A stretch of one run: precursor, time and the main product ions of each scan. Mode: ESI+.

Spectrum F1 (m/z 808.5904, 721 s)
M/Z = 146.1200,147.1205,184.0733,185.0826,195.8085,259.1389,264.2704,284.1856,775.5013,785.4521,805.5066,805.5717,806.5159,806.5565
rel_int = 0.15,0.12,1.00,0.16,0.09,0.09,0.08,0.12,0.09,0.09,0.16,0.14,0.11,0.13

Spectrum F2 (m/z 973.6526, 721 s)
M/Z = 124.1272,146.1210,200.1048,227.1984,390.1512,501.3167,551.3969,591.2687,605.4054,864.5047,970.6403,971.6076,971.6830,973.6429
rel_int = 0.03,0.03,0.02,0.03,0.02,0.03,0.07,0.02,0.03,0.03,0.07,0.05,0.05,1.00

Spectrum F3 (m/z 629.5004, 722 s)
M/Z = 138.1258,155.1006,173.0982,197.0852,221.1174,267.1787,313.2741,411.2654,626.4832,627.3959,627.4334,627.5858,627.9361,629.4945
rel_int = 0.08,0.08,0.13,0.11,0.08,0.09,0.10,0.14,0.09,0.11,0.14,0.08,0.08,1.00

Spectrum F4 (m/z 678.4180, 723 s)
M/Z = 222.1086,306.9947,308.1444,424.1861,425.1897,426.1811,479.2880,481.2878,494.3487,511.2454,519.3712,675.4657,676.4621,678.4122
rel_int = 0.38,0.10,0.10,0.53,0.24,0.25,0.12,0.09,0.08,0.08,0.08,0.13,0.11,1.00

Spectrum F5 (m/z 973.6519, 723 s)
M/Z = 149.0971,184.1678,227.1970,325.2263,330.2056,332.1248,475.3368,551.4080,559.4258,606.3976,970.6130,970.6841,971.6786,973.6401
rel_int = 0.05,0.07,0.13,0.05,0.05,0.06,0.06,0.05,0.07,0.07,0.06,0.06,0.11,1.00

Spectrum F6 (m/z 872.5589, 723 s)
M/Z = 315.1518,326.1741,344.1852,372.1794,390.1892,441.2943,442.3026,455.3123,456.3185,605.3986,812.5197,813.5387,814.5541,872.5505
rel_int = 0.10,0.20,0.18,0.12,0.33,0.16,0.12,0.29,0.17,0.12,0.17,0.16,0.11,1.00

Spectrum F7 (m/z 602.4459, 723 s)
M/Z = 133.0643,161.0601,179.0709,189.0548,207.0662,225.0759,299.1477,321.1306,411.2730,433.2546,493.2756,545.3822,600.4225,602.4431
rel_int = 0.12,0.35,0.32,0.19,0.61,1.00,0.13,0.18,0.21,0.43,0.23,0.46,0.11,0.33

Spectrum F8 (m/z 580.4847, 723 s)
M/Z = 133.0632,144.1008,161.0588,179.0694,207.0663,225.0756,264.1240,281.1360,299.1512,311.2933,411.2740,412.2784,535.4579,580.4781
rel_int = 0.19,0.11,0.28,0.23,0.46,1.00,0.15,0.18,0.50,0.12,0.21,0.15,0.18,0.47

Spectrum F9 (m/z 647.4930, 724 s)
M/Z = 149.0965,185.0757,214.1446,264.2655,292.1122,477.3030,610.4899,628.3958,628.4870,629.4846,630.4973,630.6185,645.4693,647.4839
rel_int = 0.11,0.10,0.20,0.12,0.07,0.11,0.09,0.09,0.09,0.10,0.10,0.13,0.22,1.00

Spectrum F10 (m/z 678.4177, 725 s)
M/Z = 222.1069,225.0776,293.1757,370.1349,423.2708,424.1853,426.1790,479.2840,481.2891,674.4467,675.4482,675.4944,676.4989,678.4144
rel_int = 0.14,0.12,0.10,0.11,0.11,0.12,0.14,0.14,0.13,0.11,0.26,0.12,0.17,1.00

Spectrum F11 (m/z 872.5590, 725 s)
M/Z = 326.1724,327.1710,344.1867,354.1650,372.1846,390.1842,441.2963,442.3015,455.3123,465.2832,700.4005,812.5228,868.6099,872.5515
rel_int = 0.23,0.13,0.13,0.14,0.25,0.15,0.34,0.08,0.33,0.09,0.08,0.18,0.09,1.00

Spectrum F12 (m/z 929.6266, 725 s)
M/Z = 227.2049,291.1680,427.1789,466.3177,503.4159,593.2776,653.2894,697.4998,873.5823,927.5483,927.6144,929.6183
rel_int = 0.03,0.04,0.06,0.04,0.03,0.02,0.05,0.03,0.03,0.03,0.06,1.00

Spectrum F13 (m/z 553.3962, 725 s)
M/Z = 111.0648,123.0886,271.1231,271.1556,298.3465,340.1026,455.3061,456.3045,456.3493,550.6253,551.3636,551.4885,551.6332,553.3915
rel_int = 0.09,0.10,0.09,0.11,0.14,0.08,0.26,0.11,0.11,0.31,0.19,0.09,0.12,1.00

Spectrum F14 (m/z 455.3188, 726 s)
M/Z = 106.0490,175.0160,316.1676,413.2708,415.3323,453.2131,453.3173,453.4030,455.3131
rel_int = 0.02,0.14,0.02,0.04,0.02,0.03,0.02,0.02,1.00

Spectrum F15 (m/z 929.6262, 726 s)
M/Z = 241.1438,364.2377,403.2517,496.3477,565.2366,593.2749,599.5172,611.3619,652.1211,925.5875,925.6461,926.5995,926.6879,929.6141
rel_int = 0.06,0.06,0.06,0.05,0.10,0.07,0.06,0.07,0.07,0.08,0.07,0.10,0.06,1.00

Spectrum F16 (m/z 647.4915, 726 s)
M/Z = 146.1190,177.0533,193.0826,259.2223,264.2739,340.2862,549.4866,581.3356,629.5470,630.6157,645.4040,645.4717,645.5648,647.4852
rel_int = 0.09,0.07,0.07,0.07,0.14,0.06,0.07,0.08,0.07,0.10,0.12,0.17,0.08,1.00

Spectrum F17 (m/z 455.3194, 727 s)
M/Z = 93.0714,130.1297,133.1003,143.0838,167.1144,175.0164,176.0156,180.1363,193.8073,252.1468,314.2010,453.3526,453.4043,455.3146
rel_int = 0.03,0.03,0.04,0.03,0.03,0.19,0.05,0.03,0.03,0.03,0.03,0.05,0.03,1.00

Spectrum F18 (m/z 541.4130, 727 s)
M/Z = 126.0914,163.1209,256.2802,264.2654,311.2881,441.2939,538.5302,539.2862,539.3956,539.5319,541.4072
rel_int = 0.03,0.02,0.04,0.02,0.03,0.03,0.03,0.03,0.03,0.02,1.00

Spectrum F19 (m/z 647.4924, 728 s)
M/Z = 117.0916,146.0621,146.1137,262.2538,264.2675,282.2767,296.2561,535.6013,612.6068,644.3953,645.4258,645.4788,645.5119,647.4863
rel_int = 0.05,0.05,0.07,0.05,0.07,0.05,0.04,0.04,0.04,0.06,0.08,0.07,0.06,1.00

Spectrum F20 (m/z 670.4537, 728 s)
M/Z = 149.0979,154.1225,155.1101,158.1154,173.1307,185.0746,214.1440,215.1471,232.1513,237.2218,251.0899,274.1641,610.4590,670.4612
rel_int = 0.11,0.10,0.15,0.11,0.13,0.14,1.00,0.12,0.14,0.09,0.11,0.10,0.13,0.15

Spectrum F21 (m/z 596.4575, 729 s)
M/Z = 219.1200,265.1265,284.3017,310.3107,315.1902,337.2195,338.1983,376.1651,383.1762,593.4276,593.4819,594.4589,594.6178,596.4506
rel_int = 0.03,0.04,0.03,0.03,0.03,0.03,0.03,0.03,0.03,0.05,0.03,0.04,0.03,1.00

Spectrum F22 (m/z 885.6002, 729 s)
M/Z = 123.0845,315.1606,453.3614,455.3138,456.3164,457.3196,882.5721,882.6240,885.5892
rel_int = 0.03,0.03,0.04,1.00,0.28,0.05,0.03,0.06,0.57

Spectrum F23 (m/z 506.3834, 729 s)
M/Z = 130.0315,158.1547,228.1219,264.2674,265.2810,368.3044,396.2941,397.2989,486.4320,489.4499,503.3892,504.2471,504.4379,506.3764
rel_int = 0.12,0.09,0.09,0.43,0.12,0.13,0.21,0.12,0.10,0.12,0.13,0.10,0.21,1.00

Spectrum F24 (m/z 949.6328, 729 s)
M/Z = 170.2086,360.2578,425.2157,426.2188,519.3845,521.4146,657.5005,682.3741,693.4518,745.5085,876.5544,947.6032,947.6649,949.6216
rel_int = 0.04,0.03,0.03,0.03,0.04,0.05,0.04,0.04,0.04,0.04,0.03,0.06,0.04,1.00

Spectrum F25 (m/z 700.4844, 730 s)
M/Z = 228.1393,256.1338,274.1426,292.1541,302.1379,320.1503,321.1509,528.3292,529.3354,588.3510,589.3524,640.4566,641.4590,700.4758
rel_int = 0.06,0.11,0.11,0.11,0.12,0.33,0.10,0.17,0.09,0.08,0.06,0.27,0.09,1.00

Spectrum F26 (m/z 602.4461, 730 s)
M/Z = 133.0705,151.0725,179.0646,207.0632,225.0777,313.2742,378.1893,411.2809,433.2605,490.3123,491.3132,599.4458,600.4344,602.4382
rel_int = 0.06,0.06,0.06,0.08,0.19,0.07,0.09,0.07,0.10,0.27,0.09,0.26,0.13,1.00

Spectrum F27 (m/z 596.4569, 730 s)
M/Z = 177.0904,179.0650,186.8360,281.1398,311.2855,338.1944,355.0662,575.5286,576.4940,577.2050,580.5280,581.5117,593.4289,596.4500
rel_int = 0.04,0.03,0.04,0.04,0.05,0.07,0.04,0.04,0.05,0.04,0.03,0.03,0.05,1.00

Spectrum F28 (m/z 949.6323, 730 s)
M/Z = 131.0866,301.2021,425.2084,519.3642,520.3026,520.3657,605.4903,613.3998,681.3818,946.5849,946.7402,947.5713,947.6924,949.6246
rel_int = 0.06,0.06,0.07,0.17,0.06,0.14,0.06,0.07,0.07,0.06,0.07,0.06,0.06,1.00

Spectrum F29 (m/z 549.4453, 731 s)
M/Z = 51.9978,121.0643,199.1681,199.1990,212.1289,268.2195,298.3533,483.3604,528.4677,530.4911,532.4891,547.3271,547.3940,549.4382
rel_int = 0.05,0.05,0.05,0.04,0.05,0.04,0.07,0.05,0.04,0.06,0.05,0.04,0.06,1.00

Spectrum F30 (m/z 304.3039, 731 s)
M/Z = 45.9613,91.0545,135.1179,196.9786,212.2382,216.9967,304.3011
rel_int = 0.07,0.06,0.07,0.08,0.12,0.07,1.00

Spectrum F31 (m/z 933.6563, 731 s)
M/Z = 218.2083,223.1369,227.2023,519.3685,593.2851,599.4966,607.2435,617.5064,721.9728,929.6077,930.6212,930.6926,931.5939,933.6486
rel_int = 0.08,0.10,0.13,0.09,0.11,0.16,0.09,0.08,0.09,0.12,0.25,0.10,0.11,1.00

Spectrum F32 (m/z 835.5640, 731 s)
M/Z = 171.1414,184.0733,209.1185,227.1982,306.1467,363.2500,455.3107,505.3015,579.3077,610.3153,832.5648,832.6153,833.5277,835.5554
rel_int = 0.05,0.11,0.04,0.06,0.05,0.04,0.05,0.04,0.07,0.05,0.08,0.09,0.08,1.00

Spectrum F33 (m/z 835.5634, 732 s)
M/Z = 132.1340,163.1331,184.0753,227.2024,316.2953,347.1854,455.3126,523.2977,831.5126,831.5543,832.6840,833.5446,833.5911,835.5577
rel_int = 0.05,0.06,0.15,0.09,0.05,0.05,0.06,0.06,0.05,0.08,0.05,0.07,0.09,1.00

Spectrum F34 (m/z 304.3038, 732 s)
M/Z = 196.9666,206.9766,212.2389,304.3000
rel_int = 0.07,0.05,0.12,1.00

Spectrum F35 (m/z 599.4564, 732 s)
M/Z = 177.0905,192.1389,255.1265,368.2511,379.1812,411.2600,488.2968,490.3123,580.5263,596.4539,597.3041,597.4528,597.5012,599.4501
rel_int = 0.03,0.04,0.02,0.03,0.03,0.04,0.04,0.04,0.04,0.08,0.05,0.09,0.05,1.00

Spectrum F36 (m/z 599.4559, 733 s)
M/Z = 192.1378,193.9931,225.0738,255.1155,264.2725,285.2208,441.3250,581.4419,581.4789,584.4894,596.4605,596.5988,597.3110,599.4505
rel_int = 0.04,0.03,0.04,0.05,0.04,0.03,0.05,0.03,0.03,0.03,0.08,0.05,0.06,1.00

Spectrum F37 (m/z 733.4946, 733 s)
M/Z = 184.0752,268.1567,279.0818,291.1414,421.3022,452.1737,482.1869,561.3427,572.3962,578.3719,673.4610,696.5984,731.5631,733.4846
rel_int = 0.39,0.23,0.11,0.10,0.10,0.11,0.10,0.44,0.14,0.11,0.13,0.11,0.38,1.00

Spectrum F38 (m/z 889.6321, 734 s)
M/Z = 105.0708,337.1296,395.2769,455.3130,456.3160,457.3199,885.5900,885.6687,886.6006,886.6201,886.6627,887.5922,887.6592,889.6245
rel_int = 0.07,0.07,0.08,1.00,0.33,0.11,0.08,0.14,0.17,0.10,0.18,0.10,0.10,0.91

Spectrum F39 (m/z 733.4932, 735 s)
M/Z = 184.0757,242.0840,351.2327,449.2166,561.3380,562.3467,621.3581,623.3906,673.4628,674.4663,729.5140,731.5076,731.5489,733.4882
rel_int = 0.24,0.07,0.07,0.14,0.29,0.12,0.11,0.08,0.19,0.08,0.07,0.15,0.10,1.00

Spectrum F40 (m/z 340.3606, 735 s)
M/Z = 114.0889,233.2313,277.1859,312.3278,338.3422,340.3571
rel_int = 0.07,0.05,0.08,0.05,0.29,1.00

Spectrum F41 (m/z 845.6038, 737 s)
M/Z = 175.0951,227.2034,315.1639,455.3135,476.2737,565.2849,762.5023,764.5540,833.9626,841.5587,842.5579,843.5048,843.5770,845.5945
rel_int = 0.07,0.06,0.06,0.07,0.09,0.08,0.07,0.08,0.06,0.07,0.11,0.06,0.18,1.00

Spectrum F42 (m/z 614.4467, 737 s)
M/Z = 146.1178,316.1154,334.1285,372.1745,373.1862,390.1872,391.1899,428.2412,429.2433,446.2499,502.3124,503.3141,504.3170,558.3723
rel_int = 0.03,0.06,0.05,0.04,0.04,0.40,0.12,0.04,0.04,0.06,1.00,0.29,0.07,0.03

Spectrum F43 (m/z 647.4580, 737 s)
M/Z = 293.0611,311.0724,405.1847,423.1976,535.3205,536.3252,628.4788,632.5620,632.6246,645.3587,645.4197,645.4788,645.5590,647.4489
rel_int = 0.02,0.02,0.03,0.07,0.11,0.05,0.03,0.02,0.02,0.02,0.02,0.03,0.02,1.00

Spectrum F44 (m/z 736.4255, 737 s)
M/Z = 146.1196,152.1070,184.0723,212.1291,234.1086,363.2482,449.2130,480.1749,525.2933,562.3444,574.3687,673.4661,733.4836,734.4849
rel_int = 0.34,0.36,0.33,0.48,0.69,0.26,0.34,0.70,0.69,0.28,0.32,0.46,1.00,0.66

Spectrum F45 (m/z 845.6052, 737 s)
M/Z = 118.1211,226.2204,227.2011,287.1607,450.7131,539.2551,565.2726,566.2690,840.9581,841.5684,841.7200,842.6859,843.4300,843.5884
rel_int = 0.49,0.46,0.69,0.36,0.43,0.58,0.64,0.50,0.44,0.66,0.39,0.42,0.35,1.00

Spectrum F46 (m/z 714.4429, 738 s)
M/Z = 107.0871,124.1105,135.0794,152.1062,180.1038,184.1334,212.1274,213.1299,215.0694,230.1378,235.0986,280.0879,297.0939,478.2009
rel_int = 0.06,0.09,0.08,0.19,0.09,0.15,1.00,0.18,0.07,0.13,0.06,0.07,0.06,0.07

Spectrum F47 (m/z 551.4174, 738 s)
M/Z = 195.1210,295.2807,296.2531,414.0039,447.4037,455.3172,479.0189,533.5366,548.4052,548.4394,548.5918,549.2942,549.4114,551.4093
rel_int = 0.10,0.11,0.14,0.11,0.13,0.12,0.10,0.14,0.11,0.12,0.13,0.10,0.12,1.00

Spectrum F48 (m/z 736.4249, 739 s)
M/Z = 146.1176,152.1066,212.1277,234.1094,480.1760,482.1750,525.2939,526.2964,527.2946,561.3376,574.3715,733.4815,734.4921,736.4151
rel_int = 0.11,0.09,0.13,0.39,0.27,0.10,0.38,0.11,0.10,0.08,0.19,0.17,0.11,1.00

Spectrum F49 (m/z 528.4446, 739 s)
M/Z = 143.0198,169.0840,171.1177,283.2580,284.2756,302.3019,329.2113,512.3552,525.2892,525.4097,525.4611,526.1949,526.3672,526.5081
rel_int = 0.99,0.72,0.45,0.93,0.96,0.54,0.47,0.47,1.00,0.49,0.46,0.56,0.66,0.88

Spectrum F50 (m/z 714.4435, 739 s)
M/Z = 135.0802,138.0571,152.1064,184.1333,212.1278,213.1321,219.1165,297.1061,409.2247,476.2070,570.3958,712.5587,712.6138,714.4413
rel_int = 0.08,0.07,0.16,0.06,1.00,0.07,0.06,0.09,0.05,0.07,0.06,0.06,0.06,0.09

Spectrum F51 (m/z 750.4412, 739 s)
M/Z = 146.1166,184.0785,226.1449,248.1253,249.1365,264.2681,287.0622,363.2559,525.2906,526.2897,527.2954,747.4998,748.4139,748.5386
rel_int = 0.27,0.24,0.34,0.77,0.30,0.27,0.27,0.31,1.00,0.46,0.44,0.71,0.26,0.31

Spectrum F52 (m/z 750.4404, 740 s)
M/Z = 152.1087,184.1348,226.1439,248.1256,249.1292,269.0575,525.2951,526.2969,527.2941,528.2991,588.3915,747.5151,748.5083,750.4332
rel_int = 0.06,0.07,0.14,0.29,0.06,0.07,0.38,0.09,0.15,0.10,0.07,0.07,0.07,1.00

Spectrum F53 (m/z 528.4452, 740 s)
M/Z = 95.0852,100.0704,143.0173,161.0260,269.2648,283.2623,284.2593,340.2529,343.2323,514.4590,525.3589,525.4105,526.2902,526.8185
rel_int = 0.36,0.36,0.38,0.31,0.36,0.26,0.42,0.36,0.55,0.26,1.00,0.44,0.62,0.40

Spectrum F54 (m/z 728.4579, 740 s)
M/Z = 107.0851,135.0882,152.1054,166.1220,184.0717,184.1339,226.1438,227.1471,279.0835,490.2262,561.3387,726.5300,726.6112,728.4470
rel_int = 0.06,0.05,0.15,0.10,0.06,0.16,1.00,0.18,0.07,0.06,0.06,0.07,0.05,0.35

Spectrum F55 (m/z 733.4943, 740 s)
M/Z = 135.0785,152.1089,184.0755,184.1335,226.1439,227.1495,234.1098,480.1740,525.2961,526.2974,574.3720,673.4677,730.5347,733.4854
rel_int = 0.17,0.18,0.18,0.18,0.59,0.18,0.35,0.23,0.61,0.25,0.21,0.21,0.15,1.00

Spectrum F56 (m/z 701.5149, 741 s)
M/Z = 165.0587,320.1444,376.1671,431.2416,488.2874,589.3846,599.2109,698.6246,698.9752,699.3687,699.4656,699.4834,699.5255,701.5056
rel_int = 0.09,0.11,0.12,0.10,0.11,0.12,0.14,0.17,0.11,0.09,0.13,0.09,0.17,1.00

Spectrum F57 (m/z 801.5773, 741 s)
M/Z = 109.0639,212.1315,227.1985,296.1791,304.1464,335.2129,745.4827,797.5092,797.6243,798.5924,798.6874,799.5362,799.6244,801.5701
rel_int = 0.04,0.05,0.08,0.05,0.06,0.05,0.04,0.06,0.06,0.09,0.06,0.10,0.07,1.00

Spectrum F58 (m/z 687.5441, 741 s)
M/Z = 154.1410,184.2163,190.1450,448.3858,542.9997,643.3591,684.5087,684.6403,685.3584,685.4506,685.5063,685.6428,685.7033,687.5372
rel_int = 0.09,0.09,0.08,0.11,0.09,0.09,0.11,0.16,0.15,0.14,0.26,0.12,0.09,1.00

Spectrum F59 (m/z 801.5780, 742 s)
M/Z = 146.1101,184.0742,184.1335,304.1530,351.1108,385.2926,745.4813,797.5636,798.4864,798.6091,798.6758,799.5360,799.6695,801.5675
rel_int = 0.04,0.04,0.03,0.06,0.04,0.04,0.04,0.05,0.05,0.04,0.04,0.07,0.05,1.00

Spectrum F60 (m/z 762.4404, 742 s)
M/Z = 152.1039,212.1262,234.1098,235.1134,480.1769,482.1740,551.3108,552.3165,553.3122,600.3825,758.5462,759.5585,760.5670,762.4308
rel_int = 0.12,0.06,0.17,0.06,0.06,0.07,0.11,0.13,0.06,0.07,0.07,0.11,0.13,1.00

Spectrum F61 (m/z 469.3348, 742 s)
M/Z = 175.0182,180.0966,191.0456,408.4358,421.3488,466.2223,467.3474,467.3771,467.4936
rel_int = 0.34,0.20,0.30,0.28,0.19,0.20,0.78,1.00,0.29

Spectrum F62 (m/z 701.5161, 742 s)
M/Z = 184.0725,229.1137,320.1523,388.2416,459.3132,589.3740,599.1982,605.5629,640.4543,663.3896,698.4735,699.5003,699.5317,701.5109
rel_int = 0.13,0.11,0.17,0.10,0.13,0.16,0.10,0.12,0.11,0.10,0.10,0.10,0.20,1.00

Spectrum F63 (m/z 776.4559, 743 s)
M/Z = 122.0936,184.1403,226.1416,227.2038,248.1267,264.2751,551.3108,553.3032,729.4812,773.5153,773.5729,774.5250,774.6003,776.4446
rel_int = 0.06,0.07,0.11,0.09,0.12,0.07,0.19,0.12,0.06,0.07,0.06,0.12,0.09,1.00

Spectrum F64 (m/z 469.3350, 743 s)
M/Z = 131.0840,175.0184,200.1287,268.8874,429.3138,449.4357,466.3241,466.4181,466.4887,467.2169,467.3718,467.4461
rel_int = 0.75,0.49,0.69,0.67,0.64,0.79,0.49,0.46,0.97,0.86,1.00,0.66

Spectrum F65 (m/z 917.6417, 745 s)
M/Z = 305.1019,333.0998,351.1079,352.1099,369.1124,449.2187,710.4825,805.4942,857.6033,858.6121,914.5895,914.6584,915.6130,915.6569
rel_int = 0.41,0.41,0.95,0.50,0.33,0.31,0.33,0.33,1.00,0.30,0.78,0.48,0.47,0.72

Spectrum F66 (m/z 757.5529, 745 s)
M/Z = 152.1066,184.0742,184.1339,194.1445,212.1209,226.1420,227.1480,754.4585,754.5083,754.5710,754.6541,755.4825,755.5611,757.5419
rel_int = 0.03,0.07,0.06,0.03,0.03,0.14,0.07,0.04,0.04,0.03,0.03,0.04,0.06,1.00

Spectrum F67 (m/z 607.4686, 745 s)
M/Z = 143.0829,145.1018,264.2743,284.2925,306.2403,332.2908,522.3687,523.3770,556.5046,587.5336,590.5151,604.4230,605.4281,607.4631
rel_int = 0.10,0.10,0.17,0.09,0.10,0.09,0.17,0.15,0.09,0.09,0.08,0.08,0.09,1.00

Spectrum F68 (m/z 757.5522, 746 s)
M/Z = 107.0837,152.1033,166.1196,184.0733,226.1418,227.1471,228.2082,754.5140,754.5538,754.7233,755.4805,755.5352,755.5772,757.5425
rel_int = 0.03,0.06,0.03,0.04,0.10,0.03,0.03,0.03,0.03,0.03,0.05,0.04,0.04,1.00

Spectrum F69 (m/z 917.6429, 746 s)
M/Z = 146.1201,287.0935,305.1006,333.0959,351.1060,352.1074,469.3281,854.5669,857.6160,858.6107,914.5869,914.6600,915.6096,915.6736
rel_int = 0.30,0.38,0.46,0.53,1.00,0.38,0.59,0.32,0.33,0.42,0.71,0.65,0.75,0.63

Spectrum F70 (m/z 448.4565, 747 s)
M/Z = 141.1631,149.0226,150.0259,226.2538,282.2809,289.1765,307.1817,310.3050,339.3392,352.3625,406.4395,407.4372,446.3427,448.4504
rel_int = 0.12,1.00,0.39,0.07,0.07,0.11,0.18,0.08,0.10,0.08,0.16,0.11,0.07,0.84

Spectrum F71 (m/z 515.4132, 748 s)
M/Z = 146.1158,193.1188,194.1248,201.0766,237.1096,238.1057,369.2619,507.8177,512.4033,512.5024,513.3211,513.4096,513.4982,515.4067
rel_int = 0.04,0.86,0.04,0.04,0.41,0.12,0.06,0.04,0.08,0.06,0.04,0.17,0.07,1.00

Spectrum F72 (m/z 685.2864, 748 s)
M/Z = 340.3564,341.3606,342.3639,343.3649,507.1890,565.2032,566.1987,607.2441,625.2225,667.2664,669.2704,682.5125,683.4358,685.2766
rel_int = 0.47,1.00,0.60,0.09,0.06,0.07,0.04,0.10,0.05,0.11,0.05,0.04,0.05,0.16

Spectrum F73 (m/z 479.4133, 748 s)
M/Z = 477.3410,477.4246,479.4076
rel_int = 0.06,0.03,1.00

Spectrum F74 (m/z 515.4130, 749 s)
M/Z = 177.1243,193.1209,194.1231,237.1101,238.1112,256.2625,283.2583,354.1939,388.3147,451.1837,513.3665,513.4141,515.4076
rel_int = 0.03,0.59,0.06,0.56,0.07,0.04,0.03,0.04,0.04,0.04,0.05,0.13,1.00

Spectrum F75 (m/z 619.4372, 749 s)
M/Z = 128.1183,134.1002,193.1185,310.3466,343.7139,361.3525,380.2076,583.4533,584.4623,585.4653,616.4695,617.4192,617.4835,619.4315
rel_int = 0.01,0.01,0.01,0.02,0.01,0.01,0.02,0.07,0.05,0.02,0.05,0.04,0.04,1.00

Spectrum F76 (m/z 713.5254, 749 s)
M/Z = 135.1155,213.1147,227.2021,233.1255,285.2495,311.2607,340.2318,371.3335,709.5605,710.5121,710.6008,711.4780,711.6563,713.5167
rel_int = 0.01,0.01,0.02,0.01,0.01,0.01,0.01,0.03,0.02,0.02,0.01,0.02,0.02,1.00

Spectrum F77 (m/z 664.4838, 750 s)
M/Z = 98.9836,216.1366,260.1357,278.1377,324.1440,380.2054,390.2615,510.3436,552.3503,553.3571,661.4614,661.4968,662.4941,664.4809
rel_int = 0.12,0.16,0.14,0.12,0.13,0.19,0.15,0.13,0.22,0.13,0.29,0.30,0.22,1.00

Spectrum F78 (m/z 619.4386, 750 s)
M/Z = 264.2711,282.2784,310.3484,312.3282,335.7091,531.3796,532.3731,583.4576,584.4565,585.4624,586.4643,616.4780,617.4709,619.4328
rel_int = 0.02,0.01,0.03,0.01,0.01,0.01,0.02,0.06,0.04,0.01,0.01,0.04,0.02,1.00

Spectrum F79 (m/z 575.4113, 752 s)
M/Z = 158.0924,164.1075,166.1238,206.0956,227.2070,251.0476,273.2137,377.1877,539.4319,541.4334,572.4186,573.3953,573.4523,575.4052
rel_int = 0.04,0.05,0.04,0.05,0.04,0.04,0.05,0.05,0.16,0.03,0.06,0.09,0.11,1.00

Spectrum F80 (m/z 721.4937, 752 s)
M/Z = 181.0496,221.0817,247.0562,264.2663,268.0845,278.1537,391.2824,441.2826,549.3367,661.4621,719.3828,719.4733,719.7120,721.4882
rel_int = 0.10,0.20,0.11,0.09,0.09,0.11,0.13,0.09,0.15,0.11,0.09,0.39,0.11,1.00

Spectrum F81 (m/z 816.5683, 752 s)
M/Z = 118.1261,247.0947,249.1120,287.0935,305.1035,323.1140,324.1141,537.2521,538.2557,756.5427,759.4946,813.5671,814.5609,816.5612
rel_int = 0.22,0.17,0.18,0.22,0.20,0.23,0.26,0.42,0.23,0.19,0.46,0.35,0.53,1.00

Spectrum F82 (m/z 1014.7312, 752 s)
M/Z = 303.1218,314.1768,342.1774,349.1289,350.1270,367.1421,652.4219,905.5599,954.7040,955.7089,958.6939,1011.6205,1012.7058,1014.7183
rel_int = 0.09,0.09,0.10,0.19,0.09,0.10,0.09,0.13,0.18,0.09,0.10,0.12,0.60,1.00

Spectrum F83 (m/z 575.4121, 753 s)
M/Z = 130.1556,146.1150,251.0447,377.1810,487.3521,539.4277,540.4341,555.4243,558.5217,559.4684,572.4155,573.3962,573.4425,575.4053
rel_int = 0.01,0.02,0.03,0.02,0.02,0.10,0.03,0.01,0.01,0.01,0.01,0.04,0.04,1.00

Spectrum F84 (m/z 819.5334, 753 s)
M/Z = 146.1179,213.0916,237.1120,259.0951,265.1070,283.1217,305.1023,323.1124,445.2595,647.3642,759.5052,816.5609,817.5612,819.5244
rel_int = 0.09,0.09,0.10,0.11,0.14,0.12,0.15,0.25,0.09,0.09,0.17,0.25,0.33,1.00

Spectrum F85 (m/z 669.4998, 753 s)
M/Z = 257.1483,264.2706,283.2578,304.2343,414.3821,430.4988,440.1880,469.3102,588.4975,665.4996,666.4720,666.6675,667.5852,669.4931
rel_int = 0.04,0.05,0.06,0.04,0.04,0.04,0.05,0.05,0.05,0.04,0.04,0.05,0.06,1.00

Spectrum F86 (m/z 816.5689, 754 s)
M/Z = 259.0995,265.1107,277.1098,305.1041,323.1139,519.2344,537.2465,648.3868,756.5432,759.5009,760.5126,813.5632,814.5544,816.5625
rel_int = 0.24,0.18,0.17,0.42,0.29,0.18,0.18,0.17,0.16,0.35,0.22,0.46,0.39,1.00

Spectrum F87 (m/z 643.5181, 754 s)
M/Z = 153.0492,213.1628,221.2062,227.2096,367.2895,426.3166,469.3408,510.3926,628.4940,640.5513,641.3377,641.4673,641.5607,643.5106
rel_int = 0.09,0.08,0.09,0.08,0.08,0.10,0.09,0.08,0.09,0.10,0.21,0.16,0.09,1.00

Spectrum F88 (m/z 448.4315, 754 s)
M/Z = 109.0763,110.0808,126.1040,132.1017,135.1209,137.1318,149.0230,150.0254,168.1016,209.0735,337.2320,380.3886,381.3902,448.4279
rel_int = 0.37,0.11,0.19,0.12,0.08,0.09,0.40,0.10,0.12,0.08,0.08,0.82,0.24,1.00

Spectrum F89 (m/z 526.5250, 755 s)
M/Z = 109.0964,157.0908,267.2499,283.2633,284.2579,285.2610,312.2892,313.2972,314.2914,316.3180,336.8972,508.5062,523.3793,526.5180
rel_int = 0.10,0.07,0.10,0.10,0.67,0.23,0.38,0.09,0.10,0.10,0.09,0.21,0.07,1.00

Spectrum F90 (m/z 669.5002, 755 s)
M/Z = 159.1139,262.1228,282.2878,283.2608,313.3130,469.3227,665.4711,666.4921,666.5876,666.6538,667.4806,667.4974,667.5767,667.9670
rel_int = 0.49,0.51,0.49,0.80,0.60,0.39,1.00,0.63,0.50,0.38,0.73,0.42,0.69,0.42

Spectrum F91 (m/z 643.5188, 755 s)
M/Z = 128.0845,128.1061,152.0690,177.0929,207.1557,244.1362,283.2676,335.3039,623.5358,628.4887,629.4368,640.4951,641.3403,641.4821
rel_int = 0.49,0.46,0.47,0.47,0.48,0.50,1.00,0.48,0.46,0.56,0.63,0.46,0.61,0.65

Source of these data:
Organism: Cyanobacteria
Instrument: maXis
Preparation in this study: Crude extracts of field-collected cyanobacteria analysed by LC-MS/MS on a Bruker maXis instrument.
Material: field-collected marine cyanobacteria crude extract
Method: maXis LC-MS/MS
Title: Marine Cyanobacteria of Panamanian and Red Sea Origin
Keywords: cyanobacteria
Repository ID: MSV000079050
